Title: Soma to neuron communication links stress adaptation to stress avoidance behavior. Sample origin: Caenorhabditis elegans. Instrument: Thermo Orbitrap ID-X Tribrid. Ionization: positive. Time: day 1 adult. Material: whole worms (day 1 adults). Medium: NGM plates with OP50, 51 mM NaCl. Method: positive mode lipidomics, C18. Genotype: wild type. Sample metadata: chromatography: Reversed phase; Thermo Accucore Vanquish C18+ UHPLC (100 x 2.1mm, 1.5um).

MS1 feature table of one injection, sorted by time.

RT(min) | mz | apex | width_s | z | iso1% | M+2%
21.50 | 958.914 | 1.3e6 | 8 | 1 | 63 | -
21.50 | 972.931 | 1.2e6 | 9 | 1 | 72 | -
21.50 | 926.853 | 3.7e5 | 14 | - | - | -
21.50 | 1008.893 | 3.6e5 | 8 | 1 | 72 | -
21.50 | 921.898 | 3.3e5 | 12 | - | - | -
21.50 | 589.519 | 2.8e5 | 11 | - | - | -
21.50 | 1054.974 | 2.1e5 | 14 | 1 | 78 | -
21.50 | 834.755 | 1.7e5 | 14 | - | - | -
21.50 | 513.419 | 1.7e5 | 82 | - | - | -
21.53 | 996.894 | 7.4e5 | 9 | 1 | 77 | -
21.53 | 658.510 | 4.0e5 | 307 | 1 | 37 | -
21.53 | 927.857 | 3.5e5 | 14 | - | - | -
21.53 | 875.789 | 2.8e5 | 49 | - | - | -
21.53 | 932.792 | 2.2e5 | 9 | - | - | -
21.53 | 940.869 | 1.9e5 | 12 | 1 | 75 | -
21.53 | 294.206 | 1.7e5 | 138 | - | - | -
21.55 | 1042.973 | 1.5e6 | 9 | 1 | 75 | -
21.55 | 928.868 | 1.0e6 | 12 | 1 | 76 | -
21.55 | 986.946 | 6.3e5 | 12 | 1 | 70 | -
21.55 | 577.555 | 3.7e5 | 6 | 1 | 48 | -
21.55 | 628.499 | 2.9e5 | 322 | - | - | -
21.58 | 895.851 | 1.5e6 | 9 | 1 | 37 | -
21.58 | 1006.964 | 4.8e5 | 14 | - | - | -
21.58 | 540.447 | 4.1e5 | 305 | - | - | -
21.58 | 1010.911 | 3.6e5 | 14 | 1 | 69 | -
21.58 | 452.395 | 3.4e5 | 91 | - | - | -
21.58 | 859.811 | 3.2e5 | 6 | - | - | -
21.58 | 257.168 | 3.1e5 | 292 | 1 | 19 | -
21.58 | 937.819 | 2.8e5 | 9 | 1 | 71 | -
21.58 | 591.571 | 2.6e5 | 9 | 1 | 56 | -
21.58 | 571.461 | 2.2e5 | 374 | 1 | 21 | -
21.58 | 483.408 | 1.9e5 | 79 | - | - | -
21.58 | 746.562 | 1.8e5 | 172 | - | - | -
21.58 | 688.520 | 1.7e5 | 306 | - | - | -
21.58 | 663.453 | 1.6e5 | 295 | - | - | -
21.60 | 479.392 | 1.7e6 | 193 | - | - | -
21.60 | 974.946 | 1.2e6 | 14 | 1 | 74 | 22
21.60 | 1022.910 | 5.6e5 | 8 | 1 | 74 | -
21.60 | 468.389 | 4.2e5 | 103 | - | - | -
21.60 | 584.473 | 3.4e5 | 304 | 1 | 42 | -
21.60 | 751.561 | 3.1e5 | 298 | - | - | -
21.63 | 998.910 | 1.3e6 | 9 | 1 | 79 | -
21.63 | 764.574 | 5.8e5 | 109 | - | - | -
21.63 | 1056.989 | 5.2e5 | 9 | 1 | 71 | -
21.63 | 496.421 | 3.8e5 | 310 | 1 | 34 | -
21.63 | 935.916 | 3.5e5 | 9 | - | - | -
21.63 | 951.835 | 3.2e5 | 9 | 1 | 87 | -
21.63 | 910.867 | 3.0e5 | 17 | - | - | -
21.63 | 946.828 | 1.8e5 | 6 | - | - | -
21.63 | 946.943 | 1.6e5 | 6 | - | - | -
21.65 | 1005.959 | 1.3e6 | 17 | - | - | -
21.65 | 944.900 | 8.3e5 | 17 | - | - | -
21.65 | 942.884 | 5.6e5 | 15 | 1 | 70 | -
21.65 | 1036.926 | 4.8e5 | 8 | 1 | 66 | -
21.65 | 438.379 | 4.2e5 | 88 | 1 | 32 | -
21.65 | 556.442 | 4.0e5 | 304 | - | - | -
21.65 | 600.468 | 3.4e5 | 305 | 1 | 43 | -
21.65 | 949.933 | 3.1e5 | 8 | 1 | 36 | -
21.65 | 1000.962 | 2.5e5 | 11 | 1 | 93 | -
21.68 | 879.857 | 1.4e6 | 9 | 1 | 31 | 6
21.68 | 1019.975 | 9.5e5 | 12 | 1 | 35 | 8
21.68 | 526.431 | 6.3e5 | 306 | 1 | 36 | -
21.68 | 482.405 | 6.0e5 | 407 | - | - | -
21.68 | 256.263 | 4.0e5 | 293 | - | - | -
21.68 | 1024.925 | 3.5e5 | 14 | 1 | 74 | -
21.68 | 948.929 | 3.1e5 | 12 | - | - | -
21.68 | 385.346 | 2.7e5 | 298 | - | - | -
21.68 | 891.821 | 2.4e5 | 43 | - | - | -
21.68 | 957.901 | 2.1e5 | 12 | - | - | -
21.68 | 939.835 | 2.1e5 | 8 | 1 | 68 | -
21.68 | 1071.004 | 1.7e5 | 15 | 1 | 97 | -
21.70 | 1012.926 | 7.6e5 | 9 | 1 | 68 | -
21.70 | 644.494 | 2.6e5 | 304 | - | - | -
21.70 | 956.900 | 2.0e5 | 15 | - | - | -
21.70 | 1481.270 | 1.5e5 | 11 | 1 | 120 | -
21.73 | 988.962 | 7.7e5 | 6 | 1 | 63 | -
21.73 | 750.558 | 5.6e5 | 298 | - | - | -
21.73 | 945.901 | 5.2e5 | 23 | - | - | -
21.73 | 1038.941 | 3.0e5 | 14 | 1 | 60 | -
21.73 | 909.824 | 2.7e5 | 6 | 1 | 56 | -
21.73 | 965.851 | 2.7e5 | 9 | 1 | 74 | -
21.75 | 1044.988 | 1.4e6 | 14 | 1 | 76 | 31
21.75 | 279.159 | 7.5e5 | 295 | 1 | 20 | -
21.75 | 1033.989 | 3.9e5 | 20 | - | - | -
21.75 | 1050.941 | 3.4e5 | 11 | 1 | 84 | -
21.75 | 480.396 | 3.2e5 | 102 | - | - | -
21.75 | 924.886 | 2.5e5 | 8 | - | - | -
21.75 | 383.331 | 2.1e5 | 320 | - | - | -
21.75 | 1495.286 | 1.6e5 | 11 | 1 | 86 | 77
21.75 | 953.848 | 1.6e5 | 17 | 1 | 89 | 35
21.78 | 977.929 | 1.5e6 | 20 | - | - | -
21.78 | 1059.004 | 8.2e5 | 11 | 1 | 78 | 28
21.78 | 464.373 | 5.0e5 | 286 | 1 | 30 | -
21.78 | 979.866 | 3.2e5 | 8 | 1 | 66 | 23
21.78 | 284.295 | 2.7e5 | 303 | - | - | -
21.78 | 274.274 | 1.8e5 | 287 | - | - | -
21.80 | 920.896 | 8.8e5 | 8 | 1 | 62 | 18
21.80 | 946.914 | 5.1e5 | 9 | 1 | 71 | -
21.80 | 1026.942 | 5.0e5 | 17 | 1 | 80 | -
21.80 | 460.363 | 4.0e5 | 290 | 1 | 28 | -
21.80 | 962.945 | 2.6e5 | 8 | 1 | 70 | -
21.80 | 1064.957 | 2.3e5 | 8 | 1 | 84 | -
21.83 | 1014.942 | 1.6e6 | 9 | 1 | 79 | -
21.83 | 1034.995 | 1.6e5 | 14 | 1 | 27 | -
21.83 | 432.332 | 1.6e5 | 103 | 1 | 22 | -
21.83 | 1053.960 | 1.5e5 | 17 | - | - | -
21.85 | 991.945 | 1.1e6 | 11 | - | - | -
21.85 | 1263.187 | 7.8e5 | 6 | 1 | 101 | 51
21.85 | 1040.957 | 3.4e5 | 11 | 1 | 85 | -
21.85 | 1048.006 | 2.3e5 | 12 | 1 | 36 | -
21.85 | 967.866 | 1.7e5 | 9 | 1 | 82 | -
21.88 | 905.836 | 2.5e5 | 33 | - | - | -
21.88 | 1054.972 | 2.0e5 | 18 | 1 | 76 | -
21.90 | 877.805 | 2.3e5 | 41 | - | - | -
21.90 | 993.882 | 1.9e5 | 11 | 1 | 67 | -
21.93 | 1073.020 | 3.6e5 | 14 | 1 | 76 | 35
21.93 | 1239.098 | 2.6e5 | 6 | 1 | 88 | -
21.93 | 1007.897 | 1.7e5 | 8 | 1 | 73 | -
21.96 | 1028.957 | 1.2e6 | 15 | 1 | 73 | -
21.96 | 288.253 | 7.5e5 | 294 | - | - | -
21.96 | 1253.114 | 4.0e5 | 6 | 1 | 82 | 40
21.96 | 1087.036 | 2.5e5 | 8 | 1 | 78 | 35
21.98 | 1042.973 | 8.6e5 | 8 | 1 | 81 | -
21.98 | 920.900 | 3.1e5 | 8 | 1 | 74 | 22
21.98 | 1056.989 | 2.7e5 | 19 | 1 | 101 | -
21.98 | 1071.004 | 2.4e5 | 8 | - | - | -
22.01 | 1267.129 | 2.5e5 | 8 | 1 | 96 | 46
22.03 | 1331.250 | 2.3e5 | 6 | 1 | 100 | -
22.06 | 1006.965 | 2.7e5 | 18 | - | - | -
22.08 | 934.916 | 1.7e5 | 7 | 1 | 84 | 24
22.13 | 1030.973 | 1.7e6 | 17 | 1 | 75 | -
22.13 | 263.269 | 2.6e5 | 297 | - | - | -
22.13 | 1281.146 | 2.1e5 | 6 | 1 | 106 | 43
22.15 | 1044.989 | 1.2e6 | 7 | 1 | 72 | -
22.17 | 1073.021 | 3.3e5 | 6 | 1 | 76 | -
22.17 | 1071.005 | 2.0e5 | 6 | 1 | 90 | -
22.19 | 948.932 | 1.8e5 | 5 | 1 | 73 | -
22.25 | 1033.993 | 2.7e5 | 6 | 1 | 36 | 8
22.44 | 1191.084 | 2.3e5 | 5 | 1 | 85 | 32
22.66 | 1219.115 | 1.8e5 | 5 | 1 | 70 | 37
24.57 | 450.357 | 1.8e5 | 281 | - | - | -
25.89 | 310.235 | 1.9e5 | 196 | - | - | -
26.02 | 413.266 | 1.4e6 | 210 | - | - | -
26.10 | 414.269 | 3.9e5 | 199 | - | - | -
26.10 | 450.341 | 1.6e5 | 165 | - | - | -
26.19 | 449.337 | 5.5e5 | 176 | - | - | -
26.34 | 281.952 | 3.1e5 | 6 | - | - | -
26.34 | 363.955 | 2.4e5 | 6 | - | - | -
26.37 | 351.001 | 1.2e6 | 5 | 1 | 9 | -
26.37 | 515.007 | 1.2e6 | 5 | 1 | 12 | -
26.37 | 280.954 | 5.3e5 | 7 | - | - | -
26.37 | 362.957 | 4.7e5 | 7 | - | - | -
26.37 | 556.996 | 4.4e5 | 5 | - | - | -
26.37 | 340.234 | 3.5e5 | 5 | - | - | -
26.37 | 271.973 | 3.5e5 | 8 | - | - | -
26.37 | 638.999 | 3.1e5 | 5 | - | - | -
26.37 | 284.972 | 2.6e5 | 5 | - | - | -
26.37 | 344.984 | 2.5e5 | 5 | - | - | -
26.37 | 262.981 | 2.0e5 | 8 | - | - | -
26.37 | 282.950 | 1.8e5 | 7 | - | - | -
26.37 | 284.993 | 1.8e5 | 6 | - | - | -
26.37 | 444.960 | 1.8e5 | 7 | - | - | -
26.37 | 364.953 | 1.6e5 | 7 | - | - | -
26.39 | 296.208 | 2.7e5 | 6 | - | - | -
26.52 | 271.115 | 1.7e5 | 33 | - | - | -
26.55 | 283.115 | 1.7e5 | 45 | - | - | -
26.57 | 267.120 | 1.6e5 | 30 | - | - | -
